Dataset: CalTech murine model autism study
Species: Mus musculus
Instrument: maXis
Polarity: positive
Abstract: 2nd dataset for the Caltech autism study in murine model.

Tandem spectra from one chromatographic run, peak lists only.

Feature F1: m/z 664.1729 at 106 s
Tall (25-100%): 566.201, 664.169. Medium (5-25%): 80.946, 131.045, 138.054, 184.097, 258.117, 320.076, 437.161, 438.149, 460.120, 495.248, 536.287, 567.197.

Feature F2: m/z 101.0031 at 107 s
Tall (25-100%): 101.002. Medium (5-25%): 88.022, 97.028. Short (0-5%): 79.016.

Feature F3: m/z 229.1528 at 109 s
Tall (25-100%): 86.096, 116.069, 229.156. Medium (5-25%): 84.077, 87.094, 130.052, 149.091, 164.987, 165.018, 176.964, 185.050, 190.070, 204.964, 212.124.

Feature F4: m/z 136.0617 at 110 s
Tall (25-100%): 136.063. Medium (5-25%): 92.025, 114.947, 116.001, 125.008, 125.962, 132.015.

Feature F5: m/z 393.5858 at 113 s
Tall (25-100%): 136.061, 348.069. Medium (5-25%): 110.073, 120.078, 133.061, 183.092, 198.062, 232.088, 235.139, 243.086, 245.105, 279.098, 316.012, 341.122.

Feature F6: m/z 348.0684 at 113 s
Tall (25-100%): 136.062. Medium (5-25%): 84.046, 105.003, 120.079, 146.063, 166.086, 210.905, 251.103, 254.008, 275.098, 279.098, 308.242, 313.849, 344.193.

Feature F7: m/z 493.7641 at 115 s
Tall (25-100%): 76.019, 86.095, 129.101, 134.044, 179.047, 187.141, 215.142, 308.090, 413.751, 427.248, 490.784, 492.126, 493.763. Medium (5-25%): 180.051.

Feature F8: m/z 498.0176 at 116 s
Tall (25-100%): 187.145, 215.137. Medium (5-25%): 84.082, 129.102, 156.075, 171.113, 200.102, 208.087, 209.092, 357.197, 443.733, 474.251, 495.205, 496.487.

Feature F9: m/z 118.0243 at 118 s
Tall (25-100%): 78.999, 107.018, 116.007, 118.027.

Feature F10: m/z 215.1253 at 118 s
Tall (25-100%): 215.125. Medium (5-25%): 114.053, 140.033, 158.003, 162.135, 171.082, 201.041, 211.026. Short (0-5%): 176.008.

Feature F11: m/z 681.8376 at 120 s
Tall (25-100%): 681.841. Medium (5-25%): 120.082, 136.074, 138.054, 161.093, 183.153, 204.089, 226.155, 251.104, 279.096, 344.184, 542.287, 614.811, 679.980.

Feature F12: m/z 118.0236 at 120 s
Tall (25-100%): 79.023, 98.018, 98.970, 106.993.
